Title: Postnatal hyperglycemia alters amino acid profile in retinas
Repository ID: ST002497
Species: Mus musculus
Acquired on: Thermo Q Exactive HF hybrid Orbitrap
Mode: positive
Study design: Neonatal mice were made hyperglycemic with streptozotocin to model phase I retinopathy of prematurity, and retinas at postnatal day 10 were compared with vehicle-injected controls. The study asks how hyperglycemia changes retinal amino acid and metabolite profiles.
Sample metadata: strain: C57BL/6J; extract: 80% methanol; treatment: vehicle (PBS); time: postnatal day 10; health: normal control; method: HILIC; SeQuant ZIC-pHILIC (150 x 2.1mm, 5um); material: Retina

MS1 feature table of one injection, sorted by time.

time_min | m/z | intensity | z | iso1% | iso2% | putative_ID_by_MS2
9.01 | 322.0543 | 6.8e5 | 1 | 13 | 8 |
9.03 | 284.0983 | 3.0e7 | 1 | 10 | 1 | C10H14N5O5+
9.03 | 589.1726 | 1.5e6 | 1 | 20 | - |
9.03 | 118.1091 | 7.4e5 | 1 | 7 | - |
9.08 | 133.0607 | 1.2e6 | - | - | - |
9.08 | 118.0752 | 1.1e6 | - | - | - |
9.12 | 137.0456 | 2.2e6 | - | - | - | C5H5N4O+
9.15 | 70.0658 | 1.3e7 | 1 | 5 | - |
9.15 | 399.1619 | 1.0e6 | 1 | 19 | - |
9.17 | 116.0930 | 4.9e6 | - | - | - |
9.20 | 116.0481 | 5.5e6 | 1 | 5 | - |
9.20 | 327.1579 | 6.7e5 | 1 | 15 | - |
9.20 | 122.0599 | 5.4e5 | - | - | - |
9.22 | 121.0812 | 1.5e6 | - | - | - |
9.22 | 75.0762 | 1.0e6 | - | - | - |
9.22 | 157.0969 | 9.5e5 | 1 | 9 | - |
9.24 | 116.0707 | 4.8e8 | 1 | 6 | - |
9.24 | 122.0845 | 4.8e7 | - | - | - |
9.24 | 231.1336 | 2.3e6 | 1 | 10 | - | C10H19N2O4+
9.24 | 117.0678 | 1.4e6 | 1 | 8 | - |
9.27 | 160.0966 | 1.2e6 | 1 | 9 | - |
9.27 | 138.0524 | 6.7e5 | - | - | - |
9.29 | 116.0480 | 5.3e6 | 1 | 5 | - |
9.31 | 116.0931 | 4.3e6 | 1 | 7 | - |
9.31 | 241.1542 | 3.4e6 | 1 | 12 | - | C12H21N2O3+
9.36 | 189.1230 | 1.4e6 | - | - | - |
9.38 | 116.0483 | 2.6e6 | - | - | - |
9.38 | 116.0936 | 2.2e6 | - | - | - |
9.38 | 258.1079 | 8.0e5 | 1 | 9 | - |
9.45 | 170.0921 | 1.0e7 | 1 | 5 | - |
9.45 | 136.0756 | 7.3e6 | 1 | 6 | - | C8H10NO+
9.45 | 144.9820 | 1.9e6 | - | - | - |
9.45 | 226.0446 | 9.8e5 | 1 | 8 | - |
9.45 | 147.0439 | 8.8e5 | 1 | 9 | - |
9.45 | 231.1698 | 8.2e5 | 1 | 10 | - |
9.47 | 182.0809 | 6.9e7 | 1 | 10 | - | C9H12NO3+
9.47 | 192.1080 | 9.6e6 | - | - | - |
9.47 | 165.0543 | 8.1e6 | 1 | 8 | - |
9.47 | 123.0441 | 2.6e6 | 1 | 5 | - |
9.47 | 119.0493 | 1.2e6 | 1 | 9 | - |
9.47 | 204.0628 | 8.7e5 | 1 | 9 | - |
9.47 | 91.0548 | 7.3e5 | 1 | 6 | - |
9.47 | 145.0994 | 6.8e5 | - | - | - |
9.50 | 198.0886 | 9.0e5 | 1 | 6 | - |
9.50 | 174.0846 | 7.5e5 | - | - | - |
9.52 | 104.0710 | 2.5e6 | - | - | - |
9.52 | 182.1255 | 6.1e5 | 1 | 10 | - |
9.54 | 229.1543 | 7.9e6 | 1 | 9 | - |
9.54 | 234.0766 | 1.5e6 | 1 | 7 | - |
9.56 | 173.0919 | 3.3e6 | 1 | 5 | - |
9.59 | 146.0811 | 7.3e6 | 1 | 4 | - |
9.59 | 282.1192 | 4.5e6 | - | - | - |
9.59 | 162.1491 | 3.4e6 | - | - | - |
9.59 | 162.0735 | 1.4e6 | - | - | - |
9.59 | 134.0812 | 1.1e6 | - | - | - |
9.59 | 244.1288 | 1.1e6 | 1 | 11 | - |
9.59 | 334.1393 | 5.2e5 | 1 | 19 | - |
9.66 | 162.2245 | 7.6e5 | - | - | - |
9.73 | 162.1120 | 7.0e8 | 1 | 8 | 1 | C7H16NO3+
9.73 | 160.0960 | 7.8e5 | - | - | - |
9.73 | 233.0627 | 6.5e5 | 1 | 10 | - |
9.76 | 163.1096 | 1.9e6 | 1 | 10 | 16 |
9.76 | 102.0918 | 1.1e6 | 1 | 6 | - |
9.78 | 160.1332 | 9.9e7 | 1 | 7 | - |
9.78 | 146.1174 | 4.2e7 | 1 | 6 | - | C7H16NO2+
9.78 | 103.0394 | 8.1e5 | - | - | - |
9.78 | 163.0782 | 5.1e5 | - | - | - |
9.82 | 247.0573 | 6.6e5 | - | - | - |
9.86 | 162.1502 | 3.0e6 | - | - | - |
9.86 | 162.0758 | 2.0e6 | - | - | - |
9.86 | 203.1022 | 7.1e5 | 1 | 8 | - |
9.89 | 385.1283 | 4.8e6 | 1 | 12 | 3 | S-adenosylhomocysteine, C14H20N6O5S [M+H]+
9.89 | 259.0920 | 1.2e6 | 1 | 10 | - |
9.93 | 203.0523 | 1.3e6 | 1 | 6 | - |
9.93 | 175.1075 | 9.1e5 | - | - | - |
9.93 | 262.1281 | 6.9e5 | 1 | 11 | - |
9.93 | 213.1230 | 6.4e5 | 1 | 10 | - |
9.96 | 166.0530 | 2.8e6 | 1 | 4 | 4 |
10.17 | 431.1407 | 1.0e6 | 1 | 14 | 2 |
10.17 | 137.0458 | 6.7e5 | - | - | - |
10.19 | 274.0917 | 5.1e5 | 1 | 9 | - |
10.22 | 118.0865 | 3.4e6 | 1 | 5 | - |
10.24 | 132.0655 | 1.5e6 | 1 | 3 | - |
10.26 | 212.0948 | 7.2e6 | - | - | - | C7H18NO4S+
10.26 | 159.0512 | 6.3e5 | 1 | 2 | - |
10.29 | 148.0603 | 1.2e6 | 1 | 4 | - |
10.29 | 185.1647 | 6.1e5 | 1 | 7 | - |
10.31 | 310.1128 | 7.7e5 | 1 | 9 | 9 |
10.31 | 181.0331 | 4.9e5 | 1 | 2 | - |
10.31 | 332.0948 | 4.8e5 | 1 | 10 | 3 |
10.38 | 90.0555 | 1.0e7 | 1 | 3 | - |
10.38 | 205.0680 | 2.9e6 | 1 | 5 | 1 |
10.40 | 176.1280 | 6.0e5 | 1 | 6 | - |
10.47 | 104.0710 | 1.2e7 | 1 | 0 | - |
10.47 | 105.0743 | 5.7e5 | 1 | 8 | - |
10.49 | 247.1397 | 6.7e5 | 1 | 8 | - |
10.52 | 241.1291 | 2.7e6 | 1 | 8 | - | Anserine, C10H16N4O3 [M+H]+
10.52 | 144.9820 | 1.6e6 | - | - | - |
10.52 | 213.0980 | 7.7e5 | 1 | 4 | - |
10.52 | 146.9802 | 7.1e5 | - | - | - |
